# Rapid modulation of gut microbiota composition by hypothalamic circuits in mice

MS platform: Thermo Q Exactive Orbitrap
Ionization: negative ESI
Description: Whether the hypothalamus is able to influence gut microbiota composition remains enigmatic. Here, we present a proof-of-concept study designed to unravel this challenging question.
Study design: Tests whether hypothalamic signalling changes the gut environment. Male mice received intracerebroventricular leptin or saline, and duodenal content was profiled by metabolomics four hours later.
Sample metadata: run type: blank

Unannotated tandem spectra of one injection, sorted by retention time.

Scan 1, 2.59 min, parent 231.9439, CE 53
(56.2501 8)
(61.9883 100)
(91.9897 14)
(99.9268 16)
(107.2316 10)
(153.5064 11)

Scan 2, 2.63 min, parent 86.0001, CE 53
(51.8471 6)
(69.1804 6)
(76.7629 7)
(86.0002 100)

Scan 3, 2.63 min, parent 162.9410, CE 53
(61.9883 100)
(65.9360 4)
(91.9913 6)
(116.8897 4)
(119.1016 4)

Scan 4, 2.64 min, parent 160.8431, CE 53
(52.3463 29)
(99.5439 40)
(116.9755 42)
(149.3487 37)
(160.8438 100)

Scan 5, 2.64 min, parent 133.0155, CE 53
(68.9959 100)
(71.0141 22)
(112.9875 13)
(115.0050 21)
(133.0159 11)

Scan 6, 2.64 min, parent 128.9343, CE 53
(52.0676 12)
(61.9741 12)
(63.8980 14)
(84.9437 100)
(91.9917 16)

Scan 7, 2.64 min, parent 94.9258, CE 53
(91.9885 79)
(91.9936 66)
(92.9982 34)
(94.9259 100)

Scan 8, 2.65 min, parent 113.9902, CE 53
(68.9959 100)
(69.9992 80)
(91.9902 70)
(110.8997 44)

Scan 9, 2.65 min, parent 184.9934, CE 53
(68.9959 100)
(73.0916 20)
(91.9881 27)
(91.9930 34)
(96.9612 21)
(101.9451 23)
(114.9917 33)
(135.0980 23)
(150.1418 20)

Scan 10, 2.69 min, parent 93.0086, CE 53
(64.0067 46)
(65.0146 71)
(65.9988 33)
(93.0103 100)

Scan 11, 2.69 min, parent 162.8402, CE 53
(51.3051 4)
(54.7310 4)
(61.9884 100)
(83.3225 4)
(86.5414 4)
(151.6111 4)
(162.8402 18)

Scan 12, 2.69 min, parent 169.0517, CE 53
(57.0346 30)
(83.0145 100)
(85.0301 40)
(91.9941 46)
(114.0402 44)
(130.9279 41)
(169.0526 47)

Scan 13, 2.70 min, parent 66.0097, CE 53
(50.2626 1)
(51.1947 1)
(54.6077 1)
(57.3390 1)
(61.3571 1)
(66.0099 100)

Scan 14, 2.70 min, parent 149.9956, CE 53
(50.5371 87)
(54.2749 85)
(66.1169 88)
(71.8053 89)
(79.4535 99)
(102.4237 100)
(113.9700 99)

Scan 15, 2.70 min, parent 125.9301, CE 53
(59.0213 45)
(65.9986 59)
(66.8911 42)
(91.9912 100)
(99.1176 51)
(125.9303 58)

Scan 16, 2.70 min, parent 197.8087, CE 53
(61.9884 45)
(115.8709 54)
(124.5802 46)
(132.8054 52)
(162.8410 100)

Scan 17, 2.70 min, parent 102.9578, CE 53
(56.0103 63)
(59.0141 69)
(59.9251 62)
(61.9886 100)

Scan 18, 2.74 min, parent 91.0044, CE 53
(50.3927 72)
(63.8987 85)
(65.5461 100)
(69.1843 91)
(76.6627 97)
(82.7838 92)

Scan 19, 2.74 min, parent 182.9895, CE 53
(68.9959 100)
(112.9870 25)

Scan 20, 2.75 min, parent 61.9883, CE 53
(61.9884 100)

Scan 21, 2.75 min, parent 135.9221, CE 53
(61.9883 100)
(84.9110 5)
(119.0828 5)

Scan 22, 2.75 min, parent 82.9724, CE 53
(68.6761 100)
(74.6779 98)

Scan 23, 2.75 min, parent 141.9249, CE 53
(91.9893 31)
(91.9939 23)
(99.9269 100)
(109.9355 46)

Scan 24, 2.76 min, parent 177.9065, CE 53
(53.8672 15)
(61.9885 100)
(84.4205 16)
(91.9896 19)
(109.4584 20)

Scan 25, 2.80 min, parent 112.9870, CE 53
(68.9958 100)
(112.9872 4)

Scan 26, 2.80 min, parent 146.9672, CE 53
(61.9883 100)

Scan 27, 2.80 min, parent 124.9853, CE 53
(59.9873 5)
(61.9883 100)
(62.9219 5)
(91.9896 7)
(96.0384 5)
(96.9610 9)

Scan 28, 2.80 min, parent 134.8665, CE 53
(65.0146 11)
(91.9933 12)
(92.0263 21)
(99.9269 16)
(134.8667 100)

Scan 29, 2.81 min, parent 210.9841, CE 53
(51.4122 57)
(71.5611 52)
(91.9885 100)
(91.9935 89)
(106.8278 66)
(149.1755 64)

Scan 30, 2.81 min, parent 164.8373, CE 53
(52.0736 33)
(61.9883 100)
(66.0038 38)
(94.8917 49)
(123.8747 40)
(164.8376 64)

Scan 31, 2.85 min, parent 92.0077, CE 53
(51.5340 55)
(67.0227 65)
(69.2744 55)
(70.8547 68)
(75.4323 59)
(86.6919 100)

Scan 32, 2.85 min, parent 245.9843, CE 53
(56.9206 1)
(61.9883 100)
(91.9911 4)
(129.9249 2)

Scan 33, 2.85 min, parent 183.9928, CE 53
(50.9742 3)
(54.0227 3)
(68.9959 100)
(69.9993 41)
(91.9932 4)
(92.0489 4)
(112.9875 12)
(113.9904 21)

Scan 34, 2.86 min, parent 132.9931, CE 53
(68.9958 100)
(71.0141 22)
(112.9871 15)
(115.0051 28)

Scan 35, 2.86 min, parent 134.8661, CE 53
(65.0145 8)
(91.9916 9)
(92.0261 27)
(99.9271 19)
(134.8666 100)

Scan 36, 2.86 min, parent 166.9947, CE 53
(55.6904 14)
(56.2577 13)
(68.9959 100)
(73.4371 16)
(91.9933 16)
(96.5934 13)
(144.6775 16)

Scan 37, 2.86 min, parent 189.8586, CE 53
(61.9885 100)
(87.0314 23)
(91.9899 79)
(100.0716 25)
(110.0584 25)
(110.0889 27)
(143.8663 47)

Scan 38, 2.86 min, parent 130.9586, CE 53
(53.7056 80)
(58.7612 76)
(60.3265 82)
(66.1371 92)
(91.2407 100)

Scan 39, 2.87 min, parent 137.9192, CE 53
(61.9883 100)
(67.7659 16)
(91.9897 21)
(122.8461 20)

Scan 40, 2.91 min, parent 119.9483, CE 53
(61.9883 100)
(63.9312 1)

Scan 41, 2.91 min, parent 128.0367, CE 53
(51.2276 10)
(58.4320 13)
(59.1549 13)
(61.2019 11)
(62.5786 11)
(76.6498 13)
(125.8535 12)
(128.0369 100)

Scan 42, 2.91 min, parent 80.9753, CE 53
(61.0152 100)

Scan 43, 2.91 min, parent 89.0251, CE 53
(51.5107 11)
(61.7534 10)
(67.0028 11)
(67.8644 12)
(71.1495 11)
(89.0250 100)

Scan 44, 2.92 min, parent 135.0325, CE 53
(65.0145 72)
(66.0101 32)
(91.9908 29)
(92.0263 100)
(99.9270 46)
(135.0329 74)

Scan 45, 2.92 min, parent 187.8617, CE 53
(61.9883 100)
(91.9919 35)
(141.8693 64)
(159.8800 41)
(160.9275 19)

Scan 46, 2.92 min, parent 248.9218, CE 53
(52.9179 17)
(61.9883 32)
(91.9902 47)
(99.9267 100)
(115.9219 25)

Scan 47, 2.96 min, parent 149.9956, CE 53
(54.7226 17)
(60.1818 19)
(60.3404 15)
(91.4292 17)
(91.9914 24)
(106.0058 42)
(117.5871 19)
(149.9960 100)

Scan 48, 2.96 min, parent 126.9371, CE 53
(59.0138 11)
(82.9468 100)
(111.0972 9)
(112.0582 10)

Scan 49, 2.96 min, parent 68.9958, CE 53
(50.2854 80)
(64.1048 100)
(65.7228 85)

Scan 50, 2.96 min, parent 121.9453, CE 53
(61.9884 100)
(64.0506 3)
(93.9558 3)
(110.8589 4)

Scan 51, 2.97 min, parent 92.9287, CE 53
(59.0227 21)
(65.0144 71)
(65.9985 33)
(75.0164 23)
(81.8725 21)
(89.0921 21)
(92.9289 100)

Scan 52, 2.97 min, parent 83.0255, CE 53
(71.0190 15)
(78.1747 12)
(83.0256 100)

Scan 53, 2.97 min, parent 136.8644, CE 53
(65.9988 37)
(77.0802 25)
(79.9581 51)
(114.8555 27)
(136.8647 100)

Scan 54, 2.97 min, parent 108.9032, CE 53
(53.9175 47)
(66.3423 46)
(86.6788 59)
(87.0483 62)
(91.9906 100)
(102.7741 63)

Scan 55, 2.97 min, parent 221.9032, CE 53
(62.2536 51)
(88.2126 58)
(91.9914 100)
(99.9270 73)
(105.9658 60)
(154.3814 49)

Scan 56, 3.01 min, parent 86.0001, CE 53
(75.6903 6)
(86.0002 100)

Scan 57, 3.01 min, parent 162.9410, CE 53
(50.7415 2)
(51.5329 2)
(52.8282 3)
(55.5656 3)
(61.9883 100)
(83.6800 3)
(130.4789 3)
(144.4387 3)
(158.3256 4)

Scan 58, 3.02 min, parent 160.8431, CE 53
(63.2384 22)
(65.7046 19)
(69.8889 19)
(71.1319 19)
(71.8456 17)
(73.6664 18)
(74.6694 21)
(113.1823 27)
(134.5043 20)
(139.8761 22)
(160.8437 100)

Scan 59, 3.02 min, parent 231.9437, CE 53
(61.9883 100)
(99.9272 26)
(103.9137 7)
(219.9051 8)

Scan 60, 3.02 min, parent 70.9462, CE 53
(52.2173 100)
